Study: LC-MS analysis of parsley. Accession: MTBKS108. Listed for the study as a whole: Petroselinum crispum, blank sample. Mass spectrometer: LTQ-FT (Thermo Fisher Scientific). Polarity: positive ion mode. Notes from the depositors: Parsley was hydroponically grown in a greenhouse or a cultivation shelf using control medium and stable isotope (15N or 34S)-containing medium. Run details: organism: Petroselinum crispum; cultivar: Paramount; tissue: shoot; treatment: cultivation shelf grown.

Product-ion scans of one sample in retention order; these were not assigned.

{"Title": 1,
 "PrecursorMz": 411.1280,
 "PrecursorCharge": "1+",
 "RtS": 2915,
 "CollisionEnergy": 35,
 "mz": [177.200, 193.117, 209.155, 261.131, 289.156, 307.292, 327.148, 337.224, 351.365, 354.256, 375.029, 380.950, 383.205, 393.342],
 "intensity": [16, 25, 15, 24, 50, 26, 17, 15, 15, 16, 24, 15, 22, 100]}

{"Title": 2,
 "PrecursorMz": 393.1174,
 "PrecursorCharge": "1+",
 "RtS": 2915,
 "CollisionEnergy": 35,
 "mz": [217.182, 243.062, 245.168, 247.159, 271.169, 289.097, 307.222, 375.061],
 "intensity": [4, 3, 3, 2, 23, 100, 6, 19]}

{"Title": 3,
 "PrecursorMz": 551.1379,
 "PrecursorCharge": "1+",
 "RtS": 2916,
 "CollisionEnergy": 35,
 "mz": [301.170, 302.174, 303.140, 345.235, 411.256, 463.191, 464.229, 465.196, 505.448, 506.477, 507.245, 515.149, 532.424, 533.210],
 "intensity": [56, 64, 100, 7, 4, 3, 14, 33, 3, 3, 4, 6, 3, 16]}

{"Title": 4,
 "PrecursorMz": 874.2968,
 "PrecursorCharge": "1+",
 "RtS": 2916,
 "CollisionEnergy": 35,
 "mz": [418.924, 481.354, 563.733, 578.364, 592.248, 607.200, 645.364, 697.560, 708.520, 711.487, 827.670, 829.711, 856.952],
 "intensity": [40, 25, 25, 23, 7, 21, 100, 13, 14, 67, 19, 14, 21]}

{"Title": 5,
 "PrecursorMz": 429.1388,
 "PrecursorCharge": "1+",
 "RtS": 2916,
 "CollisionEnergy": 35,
 "mz": [203.033, 228.250, 248.972, 284.130, 292.130, 325.291, 330.004, 339.940, 379.156, 385.350, 386.429, 402.366, 411.354, 412.208],
 "intensity": [28, 30, 21, 22, 24, 17, 20, 23, 16, 42, 19, 53, 100, 93]}

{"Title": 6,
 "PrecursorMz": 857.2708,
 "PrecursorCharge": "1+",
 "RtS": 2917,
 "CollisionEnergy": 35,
 "mz": [548.141, 605.626, 628.554, 671.343, 714.671, 771.335, 839.445],
 "intensity": [28, 100, 50, 73, 44, 44, 65]}

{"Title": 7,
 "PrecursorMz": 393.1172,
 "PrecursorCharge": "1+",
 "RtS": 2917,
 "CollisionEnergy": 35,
 "mz": [217.146, 243.152, 245.047, 247.145, 271.112, 289.110, 307.182, 375.145],
 "intensity": [3, 2, 3, 3, 20, 100, 6, 19]}

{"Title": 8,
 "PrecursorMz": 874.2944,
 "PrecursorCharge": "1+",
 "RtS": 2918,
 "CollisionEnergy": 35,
 "mz": [271.062, 390.347, 665.042, 680.510, 745.638, 785.265, 811.329, 855.320, 856.749],
 "intensity": [16, 20, 40, 100, 22, 93, 40, 47, 86]}

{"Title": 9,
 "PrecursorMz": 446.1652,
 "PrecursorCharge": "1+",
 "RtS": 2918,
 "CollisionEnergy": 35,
 "mz": [181.066, 188.980, 205.040, 206.055, 247.069, 248.062, 266.044, 271.051, 289.112, 375.057, 393.014, 394.148, 410.937, 428.931],
 "intensity": [57, 10, 100, 12, 58, 19, 10, 10, 47, 15, 67, 11, 9, 18]}

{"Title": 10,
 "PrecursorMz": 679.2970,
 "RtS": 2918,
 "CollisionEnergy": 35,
 "mz": [452.487, 515.096, 518.139, 550.543, 579.413, 643.496, 647.239, 661.380, 664.102],
 "intensity": [20, 18, 45, 33, 23, 15, 100, 9, 19]}

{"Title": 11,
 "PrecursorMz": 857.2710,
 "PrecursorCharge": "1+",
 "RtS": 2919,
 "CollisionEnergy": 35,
 "mz": [410.401, 578.233, 654.422, 695.429, 697.420, 777.424, 809.283, 812.031, 812.840, 813.609],
 "intensity": [41, 51, 100, 68, 24, 87, 67, 47, 14, 20]}

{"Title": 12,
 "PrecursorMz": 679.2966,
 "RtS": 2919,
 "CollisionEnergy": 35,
 "mz": [246.302, 291.321, 337.208, 342.978, 464.342, 482.157, 490.272, 508.269, 517.432, 522.202, 603.290, 611.385, 643.562, 647.296],
 "intensity": [4, 5, 4, 5, 21, 4, 15, 21, 3, 21, 6, 5, 9, 100]}
